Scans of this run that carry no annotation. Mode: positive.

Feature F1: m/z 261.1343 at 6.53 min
mz,intensity
151.0004,57
177.9066,47
191.0616,90
195.9139,72
212.8958,56
222.0399,100
242.9366,11
243.9488,72
255.9242,88

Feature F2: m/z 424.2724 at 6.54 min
mz,intensity
101.0583,18
237.1117,17
294.2201,17
302.1194,17
305.8335,23
324.3277,86
358.3625,37
399.2526,17
421.7568,20
424.2700,100

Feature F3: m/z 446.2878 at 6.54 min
mz,intensity
199.0006,19
253.2166,17
357.8163,21
386.8463,18
397.8612,27
417.3845,18
435.3021,20
435.3653,19
443.2817,29
446.2883,100

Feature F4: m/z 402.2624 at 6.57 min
mz,intensity
113.0590,17
131.0719,20
186.0015,20
199.1528,24
214.1499,21
336.8674,17
352.8835,20
395.8351,21
400.2444,23
402.2596,100

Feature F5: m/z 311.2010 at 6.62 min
mz,intensity
186.9227,16
203.9192,11
223.0938,10
251.0765,10
273.8808,14
284.9224,9
289.1919,11
291.2780,9
301.8997,20
311.1983,100

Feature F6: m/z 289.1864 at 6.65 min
mz,intensity
95.0842,59
107.0694,55
158.9641,24
183.0807,100
207.0518,27
266.9464,31

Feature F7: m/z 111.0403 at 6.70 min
mz,intensity
90.5253,71
99.5309,100
104.0056,4

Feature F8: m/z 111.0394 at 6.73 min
mz,intensity
87.0049,35
88.0243,100
98.9971,11
99.0180,55
109.0429,17

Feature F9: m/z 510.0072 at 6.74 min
mz,intensity
144.0826,34
202.1103,34
235.0682,31
266.1474,37
299.9121,27
366.9399,54
371.1792,25
498.4907,100
507.4929,47
508.0009,26

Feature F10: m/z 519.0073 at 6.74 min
mz,intensity
77.0430,26
279.2342,34
408.7092,42
414.4754,29
430.7572,25
480.4899,35
498.4966,62
507.5015,100
516.5070,35
517.3588,28

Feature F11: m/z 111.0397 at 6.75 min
mz,intensity
79.0182,74
88.0304,74
97.0282,87
98.9612,39
100.0137,100
109.0302,93

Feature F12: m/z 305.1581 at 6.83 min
mz,intensity
210.9223,3
212.0029,3
235.0416,11
258.9395,7
286.2923,4
297.9044,6
303.1754,7
303.2256,9
305.1585,100

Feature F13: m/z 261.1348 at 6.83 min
mz,intensity
188.9938,73
192.9710,100
238.9485,65
239.1396,85
259.1189,62

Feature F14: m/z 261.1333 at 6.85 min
mz,intensity
154.1631,22
220.9028,10
225.8656,9
239.9404,18
255.8953,18
261.1357,100

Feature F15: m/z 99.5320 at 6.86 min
mz,intensity
79.0162,79
88.0274,100
97.0273,96

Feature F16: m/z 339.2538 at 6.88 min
mz,intensity
185.0289,90
239.1522,53
273.2543,78
306.0745,54
315.1563,71
318.3947,80
322.8754,86
322.8978,67
333.1933,78
337.1032,100

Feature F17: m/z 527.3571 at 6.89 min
mz,intensity
103.0761,5
193.0034,5
221.1361,5
269.2411,5
344.2962,6
350.4031,5
445.7798,8
498.5013,9
525.3477,5
527.3552,100

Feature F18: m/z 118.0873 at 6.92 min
mz,intensity
100.0238,18
118.0870,100

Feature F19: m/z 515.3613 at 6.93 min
mz,intensity
251.0889,5
269.2468,5
273.1816,5
273.8512,5
303.2003,6
311.2932,4
384.8441,6
473.2952,5
507.4969,11
515.3607,100

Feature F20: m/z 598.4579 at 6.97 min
mz,intensity
133.0905,10
163.0987,11
175.1089,10
255.2323,100
256.2313,14
272.8944,12
309.1974,11
311.2993,32
446.8740,10
595.7487,11

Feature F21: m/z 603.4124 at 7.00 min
mz,intensity
125.1352,22
133.0844,19
177.1053,30
177.1333,18
221.1540,18
289.1616,18
291.1544,19
312.3041,41
486.7766,19
603.4050,100

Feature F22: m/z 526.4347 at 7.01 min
mz,intensity
227.1557,21
250.9421,27
271.2696,22
303.1016,21
411.2514,23
430.8220,25
445.2628,24
460.3203,28
524.3403,41
526.4420,100

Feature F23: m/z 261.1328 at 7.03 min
mz,intensity
167.0940,12
174.0921,14
238.9184,14
261.1342,100

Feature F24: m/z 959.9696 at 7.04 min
mz,intensity
89.0622,16
699.3955,15
746.8873,14
895.0797,14
922.5508,16
930.5226,14
942.5816,13
955.8607,12
957.2465,12
959.9670,100

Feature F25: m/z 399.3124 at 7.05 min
mz,intensity
142.0863,18
192.0447,12
247.0872,9
273.1633,11
292.8926,9
299.8978,10
321.1305,14
343.1855,10
397.2793,9
399.3122,100

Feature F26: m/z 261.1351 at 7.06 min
mz,intensity
90.9769,69
132.9876,94
224.8430,64
228.1067,63
257.9376,100

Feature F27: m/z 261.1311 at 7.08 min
mz,intensity
129.0549,14
243.9877,14
249.8963,14
261.1332,100

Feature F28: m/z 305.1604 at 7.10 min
mz,intensity
195.1340,19
212.9337,11
214.9002,23
269.1905,8
281.8965,20
287.9268,15
289.2136,12
303.1369,11
303.2044,12
305.1573,100

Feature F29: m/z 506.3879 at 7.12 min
mz,intensity
97.0645,23
240.1571,26
269.2500,23
338.8973,23
447.3078,24
466.2359,23
496.1363,25
504.3315,100
504.8264,24
506.3854,70

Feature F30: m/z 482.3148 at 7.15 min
mz,intensity
173.1584,14
218.1081,15
308.7372,21
450.8242,19
463.2623,18
465.2257,24
471.8235,15
472.2953,16
480.1126,18
482.3148,100

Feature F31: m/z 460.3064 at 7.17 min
mz,intensity
177.1105,70
200.9138,59
221.1387,58
261.9990,74
283.2657,58
324.1962,57
404.8384,64
441.8903,73
443.3534,100
458.3444,57

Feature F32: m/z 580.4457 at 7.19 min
mz,intensity
89.0677,14
134.0884,11
177.1174,15
221.1351,20
267.1185,14
281.2492,100
282.2520,36
563.4117,33
564.4167,11
580.4389,54

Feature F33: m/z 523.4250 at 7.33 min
mz,intensity
128.1565,63
195.1276,57
221.1433,41
227.9202,42
243.2544,42
398.8604,52
486.1975,48
507.4752,44
507.5081,97
523.4203,100

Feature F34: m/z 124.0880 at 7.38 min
mz,intensity
87.9427,5
124.0863,100

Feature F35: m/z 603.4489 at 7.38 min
mz,intensity
337.8576,15
431.0597,12
518.3491,15
524.4262,18
536.7809,14
548.8252,11
579.7002,12
600.4150,34
601.4161,14
603.4451,100

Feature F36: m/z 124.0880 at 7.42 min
mz,intensity
123.0899,10
124.0437,17
124.0881,100

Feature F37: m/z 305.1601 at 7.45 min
mz,intensity
192.9420,20
202.8990,22
287.0264,17
305.1600,100

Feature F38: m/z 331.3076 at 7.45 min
mz,intensity
153.1043,22
218.0058,30
276.8936,19
303.0316,20
313.2782,24
314.8650,19
321.9853,24
329.2109,23
329.3324,26
331.3029,100

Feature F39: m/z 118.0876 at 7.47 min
mz,intensity
118.0373,11
118.0857,100
118.2311,4

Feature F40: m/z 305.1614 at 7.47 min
mz,intensity
124.9867,100
221.8830,79
260.8954,94
303.3367,46

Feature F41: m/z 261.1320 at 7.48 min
mz,intensity
174.8974,9
220.9208,6
236.9108,6
238.9174,13
243.1378,5
261.1338,100

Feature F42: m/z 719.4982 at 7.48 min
mz,intensity
132.9899,9
299.2335,11
406.9632,8
415.8751,9
458.7010,14
637.6135,8
684.1669,8
700.9166,13
706.0971,10
719.4887,100

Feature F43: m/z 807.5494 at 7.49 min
mz,intensity
163.1269,3
177.0402,3
184.0766,3
339.3246,3
453.3392,3
544.7756,3
725.3771,3
786.8973,3
805.5366,3
807.5452,100

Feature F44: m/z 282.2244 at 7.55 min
mz,intensity
184.9429,18
200.8683,11
245.8918,14
263.9185,16
265.0998,9
282.2217,100

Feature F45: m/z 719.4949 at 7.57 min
mz,intensity
382.7678,17
434.8474,12
460.9175,11
482.3053,17
495.4655,10
527.2940,10
529.2614,11
564.7225,10
699.3766,12
719.4916,100

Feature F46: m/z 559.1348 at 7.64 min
mz,intensity
224.9187,8
225.0596,13
226.0731,8
227.2365,11
301.2158,17
304.8224,8
449.1607,7
529.2486,8
557.3905,9
559.1305,100

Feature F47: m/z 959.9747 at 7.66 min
mz,intensity
311.2837,87
323.2973,71
582.6804,73
701.6870,79
764.6627,55
786.5621,71
809.7173,81
823.4766,57
851.0711,64
866.5040,100

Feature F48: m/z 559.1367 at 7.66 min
mz,intensity
133.0894,37
224.0707,28
258.8751,31
270.2421,79
271.2487,35
311.2980,37
418.3393,39
520.7535,32
557.2258,30
559.1329,100

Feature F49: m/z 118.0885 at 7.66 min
mz,intensity
118.0353,13
118.0858,100

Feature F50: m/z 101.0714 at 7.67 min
mz,intensity
100.0741,15
101.0717,100

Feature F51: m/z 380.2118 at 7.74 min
mz,intensity
165.0226,35
176.9861,37
189.0034,65
203.0174,38
226.0432,39
227.2330,31
339.2248,43
340.1833,37
357.1930,100
357.2340,36

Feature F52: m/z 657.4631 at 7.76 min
mz,intensity
199.0953,11
353.3484,10
415.3359,12
521.3853,8
596.3143,9
611.7188,9
611.8405,9
640.9736,7
643.2277,18
657.4532,100

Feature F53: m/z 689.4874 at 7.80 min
mz,intensity
145.0890,2
293.2058,3
312.2954,2
364.9655,2
392.1150,2
405.0100,2
406.2109,2
556.0355,2
643.1070,2
689.4813,100

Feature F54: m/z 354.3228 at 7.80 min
mz,intensity
147.0855,63
204.9908,64
208.0265,62
276.2011,77
331.2905,69
332.2901,92
332.9472,61
338.8722,71
349.3160,100
352.2597,72

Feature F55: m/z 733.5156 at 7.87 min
mz,intensity
175.1111,7
201.1328,12
266.2622,8
267.0159,8
311.3036,10
449.2469,8
480.2437,7
632.7336,7
701.3878,8
733.5077,100

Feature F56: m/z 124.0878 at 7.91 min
mz,intensity
123.0857,6
124.0370,3
124.0457,4
124.0882,100

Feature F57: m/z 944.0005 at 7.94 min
mz,intensity
159.0319,87
283.2546,100
456.9747,78
506.6707,75
663.4621,54
680.6697,51
745.9761,59
889.0045,47
896.8912,47
926.8384,47

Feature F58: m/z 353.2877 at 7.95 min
mz,intensity
131.0878,25
219.0027,29
245.2277,23
315.0823,29
331.2972,82
332.3027,55
334.8382,18
349.3279,21
353.2871,100

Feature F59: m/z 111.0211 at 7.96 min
mz,intensity
100.0111,100

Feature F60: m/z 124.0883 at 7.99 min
mz,intensity
123.0945,11
124.0393,6
124.0874,100

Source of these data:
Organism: Homo sapiens
Acquired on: maXis
Clinical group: healthy
Extract: ethanol-water 1:1
Material: facial skin swab
Method: C18 reverse phase, ESI positive, maXis
Dataset: Shiseido skin samples
Keywords: skin, beauty products
Repository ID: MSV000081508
